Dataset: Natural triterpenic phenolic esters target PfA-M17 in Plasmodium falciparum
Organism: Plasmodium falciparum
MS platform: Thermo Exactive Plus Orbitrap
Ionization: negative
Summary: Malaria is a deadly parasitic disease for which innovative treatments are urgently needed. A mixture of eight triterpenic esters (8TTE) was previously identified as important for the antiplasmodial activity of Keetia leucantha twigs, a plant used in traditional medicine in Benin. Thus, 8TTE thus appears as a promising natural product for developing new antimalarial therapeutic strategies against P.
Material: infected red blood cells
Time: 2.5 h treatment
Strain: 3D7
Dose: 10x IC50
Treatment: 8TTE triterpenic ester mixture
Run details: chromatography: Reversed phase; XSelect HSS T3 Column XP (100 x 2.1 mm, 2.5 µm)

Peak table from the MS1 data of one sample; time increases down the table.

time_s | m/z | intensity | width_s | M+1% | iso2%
1123 | 541.403 | 4.2e5 | 6 | - | -
1124 | 537.352 | 3.4e6 | 4 | 32 | -
1124 | 257.186 | 3.0e6 | 6 | 14 | -
1124 | 306.133 | 1.9e6 | 4 | 18 | -
1124 | 482.358 | 7.1e5 | 4 | - | -
1124 | 442.335 | 5.4e5 | 8 | - | -
1124 | 383.290 | 2.7e6 | 6 | 24 | -
1124 | 575.367 | 1.9e6 | 4 | 33 | -
1124 | 457.399 | 1.0e6 | 17 | - | -
1124 | 253.143 | 5.8e5 | 4 | - | -
1124 | 359.206 | 4.8e5 | 11 | - | -
1124 | 599.388 | 4.5e5 | 6 | - | -
1124 | 569.342 | 3.7e5 | 4 | - | -
1125 | 613.404 | 2.4e6 | 4 | 36 | -
1125 | 554.378 | 1.6e6 | 5 | 32 | -
1125 | 538.383 | 1.2e6 | 7 | 28 | -
1125 | 579.399 | 1.1e6 | 7 | 37 | -
1125 | 402.209 | 1.1e6 | 5 | - | -
1125 | 358.203 | 1.0e6 | 4 | - | -
1125 | 325.212 | 9.4e5 | 26 | - | -
1125 | 577.383 | 7.4e5 | 6 | 31 | -
1125 | 565.383 | 6.7e5 | 6 | - | -
1125 | 266.211 | 6.2e5 | 5 | - | -
1125 | 592.394 | 5.9e5 | 4 | - | -
1125 | 401.213 | 5.5e5 | 5 | - | -
1125 | 594.409 | 5.4e5 | 6 | - | -
1125 | 350.232 | 5.1e5 | 5 | - | -
1125 | 555.362 | 5.0e5 | 8 | - | -
1125 | 571.394 | 4.8e5 | 5 | - | -
1125 | 280.154 | 4.8e5 | 22 | - | -
1125 | 581.378 | 4.6e5 | 6 | - | -
1125 | 567.362 | 4.6e5 | 7 | - | -
1125 | 301.212 | 3.5e6 | 6 | 17 | -
1125 | 282.170 | 3.4e6 | 22 | 17 | -
1125 | 596.425 | 1.7e6 | 5 | 32 | -
1125 | 610.404 | 1.1e6 | 5 | 37 | -
1125 | 595.394 | 9.8e5 | 7 | 30 | -
1125 | 390.284 | 8.7e5 | 4 | 25 | -
1125 | 607.394 | 8.6e5 | 4 | - | -
1125 | 346.239 | 8.0e5 | 6 | - | -
1125 | 551.368 | 5.9e5 | 7 | - | -
1125 | 382.306 | 5.9e5 | 7 | - | -
1125 | 568.393 | 5.6e5 | 6 | - | -
1125 | 468.115 | 4.4e5 | 5 | - | -
1125 | 472.148 | 4.0e5 | 4 | - | -
1125 | 470.394 | 3.8e5 | 13 | - | -
1126 | 271.201 | 1.0e6 | 17 | - | -
1126 | 937.237 | 5.3e5 | 6 | 49 | -
1126 | 259.173 | 4.1e5 | 6 | - | -
1126 | 328.284 | 4.0e6 | 6 | 20 | -
1126 | 383.253 | 3.3e6 | 6 | 22 | -
1126 | 597.410 | 1.1e6 | 8 | 27 | -
1127 | 370.222 | 1.3e6 | 6 | 20 | -
1127 | 580.430 | 6.5e5 | 6 | 37 | -
1127 | 318.227 | 6.3e5 | 6 | - | -
1127 | 290.196 | 5.6e5 | 8 | - | -
1127 | 443.347 | 3.7e5 | 6 | - | -
1128 | 321.217 | 5.2e5 | 6 | - | -
1128 | 626.399 | 3.9e5 | 5 | - | -
1128 | 283.238 | 1.2e6 | 6 | 17 | -
1128 | 380.206 | 7.3e5 | 5 | 22 | -
1128 | 319.214 | 7.2e5 | 5 | - | -
1129 | 329.207 | 1.7e6 | 6 | 17 | -
1129 | 467.107 | 9.4e5 | 6 | 49 | -
1129 | 255.170 | 7.9e5 | 7 | - | -
1129 | 935.221 | 5.4e5 | 6 | 52 | -
1129 | 337.248 | 3.8e5 | 6 | - | -
1129 | 298.165 | 3.3e6 | 12 | - | -
1129 | 484.373 | 8.7e5 | 7 | 24 | -
1130 | 360.291 | 1.1e6 | 6 | 17 | -
1130 | 336.193 | 4.2e5 | 10 | - | -
1130 | 297.169 | 1.4e6 | 6 | 18 | 39
1130 | 293.186 | 1.3e6 | 6 | 18 | -
1130 | 317.207 | 9.8e5 | 6 | - | -
1130 | 350.196 | 5.2e5 | 6 | - | -
1130 | 583.430 | 3.8e5 | 7 | - | -
1131 | 299.148 | 6.4e5 | 6 | - | -
1132 | 281.186 | 1.1e6 | 7 | 15 | -
1132 | 599.425 | 7.9e5 | 4 | 31 | -
1132 | 482.358 | 7.3e5 | 13 | 29 | -
1132 | 340.284 | 4.6e5 | 11 | - | -
1132 | 601.477 | 4.5e5 | 4 | - | -
1133 | 397.305 | 3.0e6 | 8 | 23 | -
1133 | 352.188 | 1.9e6 | 5 | 16 | 31
1133 | 369.310 | 1.9e6 | 6 | 25 | -
1133 | 267.206 | 1.7e6 | 6 | 16 | -
1133 | 458.310 | 1.2e6 | 4 | 24 | -
1133 | 254.211 | 9.2e5 | 4 | - | -
1133 | 342.191 | 7.8e5 | 31 | - | -
1133 | 404.263 | 5.1e5 | 4 | - | -
1133 | 617.435 | 4.2e5 | 3 | - | -
1133 | 543.399 | 1.1e6 | 4 | 29 | -
1133 | 500.368 | 4.0e5 | 4 | - | -
1134 | 559.393 | 4.1e6 | 4 | 28 | 8
1134 | 498.389 | 2.0e6 | 6 | 28 | -
1134 | 627.419 | 1.9e6 | 4 | 33 | -
1134 | 469.326 | 1.3e6 | 6 | 28 | -
1134 | 541.383 | 1.1e6 | 6 | 28 | -
1134 | 525.388 | 1.1e6 | 7 | 29 | -
1134 | 304.212 | 5.8e5 | 7 | - | -
1134 | 551.404 | 5.3e5 | 6 | - | -
1134 | 585.482 | 4.3e5 | 6 | - | -
1135 | 308.258 | 2.2e6 | 6 | 21 | -
1135 | 495.342 | 1.5e6 | 6 | 30 | -
1135 | 291.183 | 1.2e6 | 13 | 16 | 32
1135 | 410.289 | 8.2e5 | 6 | - | -
1135 | 489.352 | 8.2e5 | 6 | 29 | -
1135 | 278.151 | 7.4e5 | 4 | - | -
1135 | 527.404 | 7.2e5 | 7 | 31 | -
1135 | 611.425 | 6.1e5 | 6 | - | -
1135 | 348.199 | 5.5e5 | 6 | - | -
1135 | 299.185 | 4.2e5 | 6 | - | -
1135 | 372.218 | 3.0e6 | 4 | 17 | -
1135 | 338.268 | 2.9e6 | 6 | 21 | -
1135 | 304.167 | 2.3e6 | 4 | 15 | 30
1135 | 335.209 | 1.9e6 | 9 | 14 | 34
1135 | 542.415 | 1.7e6 | 8 | 29 | -
1135 | 539.368 | 1.4e6 | 7 | 33 | -
1135 | 566.414 | 1.3e6 | 6 | 32 | -
1135 | 346.177 | 1.1e6 | 5 | - | -
1135 | 537.352 | 1.1e6 | 6 | 30 | -
1135 | 557.378 | 9.0e5 | 8 | 31 | -
1135 | 250.216 | 7.5e5 | 5 | - | -
1135 | 609.409 | 7.5e5 | 6 | 26 | -
1135 | 551.368 | 6.3e5 | 6 | - | -
1135 | 497.357 | 6.3e5 | 12 | - | -
1135 | 348.174 | 3.9e5 | 4 | - | -
1136 | 581.378 | 8.8e5 | 6 | 35 | -
1136 | 593.414 | 7.6e5 | 6 | 33 | -
1136 | 607.394 | 6.3e5 | 6 | 33 | -
1136 | 371.221 | 6.1e5 | 4 | - | -
1136 | 416.225 | 5.0e5 | 5 | - | -
1136 | 563.404 | 4.4e5 | 8 | - | -
1137 | 610.440 | 1.1e6 | 6 | 33 | -
1137 | 608.425 | 7.1e5 | 6 | 31 | -
1137 | 595.430 | 5.4e5 | 6 | - | -
1137 | 591.399 | 7.6e5 | 5 | 35 | -
1137 | 311.185 | 6.1e5 | 13 | - | -
1137 | 354.191 | 4.1e5 | 17 | - | -
1138 | 334.248 | 1.5e6 | 6 | 21 | -
1138 | 368.315 | 1.4e6 | 6 | 24 | -
1138 | 267.170 | 5.0e5 | 7 | - | -
1138 | 342.208 | 3.9e5 | 5 | - | -
1138 | 267.134 | 3.8e5 | 3 | - | -
1138 | 329.243 | 2.7e6 | 7 | 18 | -
1138 | 384.237 | 2.2e6 | 6 | 23 | -
1138 | 335.196 | 5.5e5 | 6 | - | -
1138 | 343.211 | 4.4e5 | 10 | - | -
1139 | 283.238 | 9.4e5 | 7 | - | -
1139 | 389.243 | 8.4e5 | 7 | 32 | -
1139 | 459.342 | 3.7e5 | 6 | - | -
1139 | 281.222 | 2.9e6 | 6 | 16 | -
1139 | 319.214 | 8.7e5 | 6 | - | -
1140 | 400.232 | 4.1e5 | 20 | - | -
1141 | 357.274 | 1.6e6 | 7 | 20 | -
1141 | 380.206 | 1.4e6 | 4 | 20 | -
1141 | 415.279 | 1.2e6 | 8 | 22 | -
1141 | 451.352 | 3.0e6 | 6 | 29 | -
1141 | 381.274 | 2.0e6 | 7 | 23 | -
1141 | 324.180 | 7.6e5 | 6 | - | -
1142 | 374.306 | 3.2e6 | 4 | 21 | -
1142 | 332.243 | 2.4e6 | 4 | 15 | -
1142 | 346.258 | 2.1e6 | 5 | 19 | -
1142 | 313.164 | 2.0e6 | 9 | 18 | -
1142 | 344.206 | 8.7e5 | 57 | - | -
1142 | 327.264 | 8.3e5 | 6 | - | -
1142 | 581.487 | 7.8e5 | 3 | - | -
1142 | 373.310 | 7.1e5 | 4 | - | -
1142 | 612.529 | 7.0e5 | 4 | - | -
1142 | 568.503 | 5.3e5 | 6 | - | -
1142 | 429.331 | 5.0e5 | 8 | - | -
1142 | 320.198 | 4.7e5 | 6 | - | -
1142 | 387.321 | 4.2e5 | 6 | - | -
1142 | 295.173 | 4.1e5 | 7 | - | -
1142 | 273.169 | 7.7e5 | 7 | - | -
1142 | 935.221 | 6.0e5 | 6 | 50 | -
1142 | 467.107 | 5.9e5 | 5 | 49 | -
1142 | 554.414 | 5.3e5 | 8 | - | -
1143 | 341.195 | 2.4e6 | 5 | 20 | -
1143 | 541.456 | 1.5e6 | 4 | 33 | -
1143 | 345.246 | 7.6e5 | 9 | - | -
1143 | 303.191 | 4.7e5 | 10 | - | -
1143 | 399.357 | 4.4e5 | 7 | - | -
1143 | 652.597 | 4.4e5 | 4 | - | -
1143 | 251.212 | 3.8e5 | 4 | - | -
1144 | 294.170 | 2.4e6 | 8 | - | -
1144 | 483.342 | 8.3e5 | 4 | - | -
1144 | 607.503 | 5.9e5 | 4 | - | -
1144 | 549.388 | 4.8e5 | 14 | - | -
1144 | 330.182 | 1.0e6 | 6 | - | -
1144 | 541.347 | 9.8e5 | 4 | 31 | -
1144 | 310.165 | 9.2e5 | 6 | - | -
1144 | 457.326 | 8.9e5 | 4 | 28 | -
1144 | 455.311 | 8.2e5 | 11 | 29 | -
1144 | 264.136 | 7.1e5 | 6 | - | -
1144 | 579.508 | 4.5e5 | 3 | - | -
1144 | 418.204 | 4.4e5 | 15 | - | -
1144 | 513.425 | 4.4e5 | 6 | - | -
1144 | 312.173 | 3.9e5 | 5 | - | -
1144 | 279.170 | 3.9e5 | 7 | - | -
1144 | 309.253 | 3.8e5 | 4 | - | -
1144 | 550.383 | 3.7e5 | 11 | - | -
1145 | 312.216 | 3.0e6 | 13 | - | -
1145 | 412.268 | 2.9e6 | 6 | 26 | -
1145 | 339.227 | 2.5e6 | 6 | 21 | -
1145 | 314.232 | 1.7e6 | 17 | 20 | -
1145 | 539.368 | 1.5e6 | 6 | 29 | -
1145 | 275.185 | 1.1e6 | 7 | - | -
1145 | 608.388 | 1.1e6 | 10 | 28 | -
1145 | 453.368 | 9.9e5 | 22 | 28 | -
1145 | 315.179 | 8.8e5 | 5 | - | -
1145 | 436.305 | 7.8e5 | 4 | - | -
1145 | 611.388 | 7.8e5 | 7 | 34 | -
1145 | 665.435 | 6.2e5 | 5 | - | -
1145 | 481.399 | 5.5e5 | 8 | - | -
1145 | 312.188 | 5.3e5 | 6 | - | -
1145 | 393.347 | 5.2e5 | 24 | - | -
1145 | 522.352 | 5.1e5 | 11 | - | -
1145 | 568.393 | 5.0e5 | 17 | - | -
1145 | 623.388 | 4.6e5 | 10 | - | -
1145 | 535.373 | 4.5e5 | 9 | - | -
1145 | 314.187 | 4.4e5 | 11 | - | -
1145 | 345.274 | 4.2e5 | 17 | - | -
1145 | 636.419 | 3.9e5 | 11 | - | -
1146 | 385.305 | 2.8e6 | 6 | 24 | -
1146 | 471.342 | 1.4e6 | 4 | 22 | -
1146 | 375.276 | 1.2e6 | 13 | 23 | 33
1146 | 382.258 | 1.1e6 | 6 | - | -
1146 | 485.357 | 9.5e5 | 4 | - | -
1146 | 605.414 | 9.2e5 | 4 | - | -
1146 | 262.180 | 7.8e5 | 7 | - | -
1146 | 521.357 | 7.6e5 | 6 | - | -
1146 | 427.352 | 7.0e5 | 11 | - | -
1146 | 269.174 | 6.9e5 | 4 | - | -
1146 | 493.362 | 6.2e5 | 6 | - | -
1146 | 384.310 | 5.7e5 | 8 | - | -
1146 | 495.378 | 5.3e5 | 6 | - | -
1146 | 513.388 | 5.0e5 | 10 | - | -
1146 | 566.451 | 4.1e5 | 6 | - | -
1146 | 625.367 | 4.0e5 | 5 | - | -
1146 | 332.180 | 4.0e5 | 7 | - | -
1146 | 537.388 | 1.5e6 | 4 | 26 | -
1146 | 509.393 | 1.3e6 | 4 | 40 | -
1146 | 577.419 | 1.1e6 | 4 | 33 | -
1146 | 276.159 | 9.9e5 | 4 | - | -
1146 | 302.188 | 9.2e5 | 5 | - | -
1146 | 408.310 | 8.7e5 | 5 | - | -
1146 | 582.482 | 6.8e5 | 4 | - | -
1146 | 523.409 | 6.7e5 | 4 | - | -
1146 | 379.295 | 6.1e5 | 10 | - | -
1146 | 394.221 | 5.7e5 | 9 | - | -
1146 | 650.508 | 5.7e5 | 4 | - | -
1146 | 385.232 | 5.7e5 | 14 | - | -
1146 | 621.409 | 5.5e5 | 6 | - | -
1146 | 538.383 | 5.4e5 | 11 | - | -
1146 | 334.177 | 5.2e5 | 8 | - | -
1146 | 599.425 | 4.3e5 | 7 | - | -
1146 | 422.289 | 4.1e5 | 7 | - | -
1146 | 596.498 | 4.0e5 | 3 | - | -
1147 | 434.264 | 4.0e6 | 4 | 26 | -
1147 | 374.243 | 1.6e6 | 4 | - | -
1147 | 629.399 | 1.6e6 | 6 | 35 | -
1147 | 551.404 | 1.2e6 | 4 | 28 | -
1147 | 523.373 | 1.0e6 | 16 | 31 | -
1147 | 652.487 | 5.0e5 | 16 | - | -
1147 | 559.393 | 1.9e6 | 4 | 29 | -
1147 | 573.409 | 1.3e6 | 4 | 33 | -
1147 | 627.419 | 1.2e6 | 4 | - | -
1147 | 372.218 | 8.9e5 | 6 | - | -
1147 | 513.352 | 8.1e5 | 4 | - | -
1147 | 458.310 | 6.6e5 | 5 | - | -
1147 | 624.492 | 5.2e5 | 4 | - | -
1148 | 288.216 | 3.5e6 | 5 | 14 | -
1148 | 601.404 | 2.6e6 | 3 | 31 | -
1148 | 375.248 | 2.2e6 | 7 | 17 | -
1148 | 591.399 | 1.1e6 | 6 | - | -
1148 | 293.175 | 1.0e6 | 5 | - | -
1148 | 542.415 | 8.1e5 | 4 | - | -
1148 | 265.143 | 7.7e5 | 4 | - | -
1148 | 571.393 | 7.0e5 | 6 | - | -
1148 | 404.263 | 6.3e5 | 4 | - | -
1148 | 671.435 | 5.9e5 | 3 | - | -
1148 | 556.430 | 5.9e5 | 8 | - | -
1148 | 296.175 | 5.3e5 | 6 | - | -
1148 | 346.202 | 5.3e5 | 4 | - | -
1148 | 302.232 | 4.2e5 | 5 | - | -
1148 | 670.461 | 4.1e5 | 4 | - | -
1148 | 487.373 | 4.0e5 | 7 | - | -
1148 | 322.273 | 3.8e5 | 4 | - | -
1148 | 334.201 | 3.8e5 | 7 | - | -
1148 | 352.188 | 3.3e6 | 5 | 18 | 32
1148 | 380.242 | 2.5e6 | 7 | 22 | -
1148 | 543.362 | 1.5e6 | 7 | 31 | -
1148 | 285.217 | 1.5e6 | 29 | - | -
1148 | 279.206 | 1.3e6 | 7 | - | -
1148 | 565.383 | 1.3e6 | 6 | 28 | -
1148 | 563.404 | 1.3e6 | 4 | 32 | -
1148 | 584.425 | 1.2e6 | 4 | 37 | -
1148 | 607.394 | 1.2e6 | 8 | - | -
1148 | 525.352 | 1.1e6 | 9 | 27 | -
1148 | 251.175 | 1.1e6 | 6 | - | -
1148 | 580.394 | 6.7e5 | 4 | - | -
1148 | 582.409 | 6.5e5 | 12 | - | -
1148 | 303.227 | 6.0e5 | 4 | - | -
1148 | 313.219 | 5.5e5 | 13 | - | -
1148 | 650.434 | 4.1e5 | 9 | - | -
1148 | 324.193 | 3.9e5 | 4 | - | -
1149 | 313.212 | 2.5e6 | 8 | 18 | -
1149 | 612.419 | 1.8e6 | 7 | 34 | -
1149 | 373.232 | 1.7e6 | 7 | - | -
1149 | 577.383 | 1.6e6 | 4 | 26 | -
1149 | 327.180 | 8.5e5 | 10 | - | -
1149 | 583.394 | 7.6e5 | 7 | - | -
1149 | 337.206 | 7.4e5 | 8 | - | -
1149 | 585.409 | 7.3e5 | 5 | - | -
1149 | 649.440 | 5.2e5 | 5 | - | -
1150 | 596.425 | 3.7e6 | 5 | 35 | -
1150 | 592.394 | 2.9e6 | 4 | 37 | -
1150 | 351.263 | 2.4e6 | 6 | 22 | -
1150 | 594.409 | 1.9e6 | 5 | 30 | -
1150 | 387.240 | 1.3e6 | 6 | 22 | 30
1150 | 252.196 | 1.2e6 | 10 | - | -
1150 | 331.178 | 1.1e6 | 10 | - | -
1150 | 552.399 | 8.0e5 | 10 | - | -
1150 | 636.492 | 7.9e5 | 6 | 39 | -
1150 | 280.227 | 5.8e5 | 5 | - | -
1150 | 555.399 | 5.6e5 | 8 | - | -
1150 | 401.213 | 5.1e5 | 4 | - | -
1150 | 620.424 | 4.5e5 | 8 | - | -
1150 | 355.222 | 2.4e6 | 12 | 19 | -
1150 | 648.456 | 2.0e6 | 4 | 33 | -
1150 | 407.253 | 1.8e6 | 6 | 23 | -
1150 | 318.227 | 1.7e6 | 14 | 20 | -
1150 | 358.202 | 1.6e6 | 6 | - | -
1150 | 370.222 | 1.2e6 | 17 | - | -
1150 | 402.209 | 1.1e6 | 5 | - | -
1151 | 315.191 | 2.1e6 | 4 | - | -
1151 | 606.409 | 1.9e6 | 4 | 33 | -
1151 | 366.227 | 1.8e6 | 13 | - | -
1151 | 609.372 | 1.5e6 | 6 | 32 | -
1151 | 610.404 | 1.3e6 | 6 | 31 | -
1151 | 664.451 | 7.2e5 | 7 | 38 | -
1151 | 970.469 | 6.2e5 | 6 | 62 | -
1151 | 624.419 | 6.0e5 | 10 | - | -
1151 | 523.336 | 5.9e5 | 6 | - | -
1151 | 343.222 | 5.9e5 | 40 | - | -
1151 | 647.424 | 4.6e5 | 2 | - | -
1151 | 414.303 | 3.9e5 | 9 | - | -
1151 | 580.430 | 1.2e6 | 6 | 32 | -
1151 | 608.425 | 5.4e5 | 11 | - | -
1151 | 296.149 | 5.1e5 | 6 | - | -
1151 | 399.357 | 4.5e5 | 7 | - | -
1151 | 652.451 | 4.0e5 | 10 | - | -
1151 | 299.268 | 3.9e5 | 6 | - | -
1152 | 610.440 | 1.0e6 | 4 | 38 | -
1152 | 386.289 | 9.9e5 | 4 | - | -
1152 | 359.205 | 5.5e5 | 10 | - | -
1152 | 255.170 | 5.5e5 | 7 | - | -
1152 | 622.403 | 5.0e5 | 10 | - | -
1152 | 297.169 | 4.4e5 | 6 | - | -
1152 | 370.235 | 4.0e5 | 3 | - | -
1152 | 332.206 | 4.0e5 | 4 | - | -
1152 | 359.289 | 9.7e5 | 9 | - | -
1152 | 612.529 | 8.2e5 | 4 | 44 | -
1152 | 345.193 | 7.5e5 | 4 | - | -
1152 | 307.238 | 6.2e5 | 6 | - | -
1152 | 629.508 | 4.7e5 | 4 | - | -
1152 | 296.221 | 4.5e5 | 17 | - | -
1152 | 540.435 | 4.5e5 | 3 | - | -
1152 | 609.482 | 4.5e5 | 3 | - | -
1152 | 367.230 | 4.2e5 | 10 | - | -
1152 | 328.230 | 4.0e5 | 19 | - | -
1152 | 536.368 | 4.0e5 | 4 | - | -
1152 | 608.497 | 3.7e5 | 3 | - | -
1153 | 367.295 | 3.3e6 | 15 | 21 | -
1153 | 596.534 | 3.3e6 | 4 | 38 | -
1153 | 313.248 | 3.0e6 | 5 | 19 | -
1153 | 371.289 | 2.7e6 | 6 | 22 | -
1153 | 335.209 | 2.2e6 | 9 | - | -
1153 | 423.321 | 2.0e6 | 12 | 25 | -
1153 | 425.336 | 1.9e6 | 5 | 23 | -
1153 | 622.513 | 1.7e6 | 4 | 35 | -
1153 | 645.456 | 1.6e6 | 3 | 34 | -
1153 | 349.224 | 1.5e6 | 4 | - | -
1153 | 409.305 | 1.4e6 | 8 | 31 | -
1153 | 344.257 | 9.7e5 | 4 | - | -
1153 | 395.254 | 8.4e5 | 48 | - | -
1153 | 626.435 | 7.7e5 | 5 | - | -
1153 | 511.420 | 7.1e5 | 3 | - | -
1153 | 541.456 | 6.6e5 | 4 | - | -
1153 | 625.586 | 5.8e5 | 3 | - | -
1153 | 451.316 | 5.5e5 | 4 | - | -
1153 | 626.544 | 5.2e5 | 3 | - | -
1153 | 387.248 | 5.2e5 | 15 | - | -
1153 | 594.446 | 5.0e5 | 8 | - | -
1153 | 308.222 | 4.9e5 | 15 | - | -
1153 | 347.209 | 4.9e5 | 8 | - | -
1153 | 568.466 | 4.6e5 | 3 | - | -
1153 | 418.242 | 4.3e5 | 4 | - | -
1153 | 317.198 | 4.1e5 | 3 | - | -
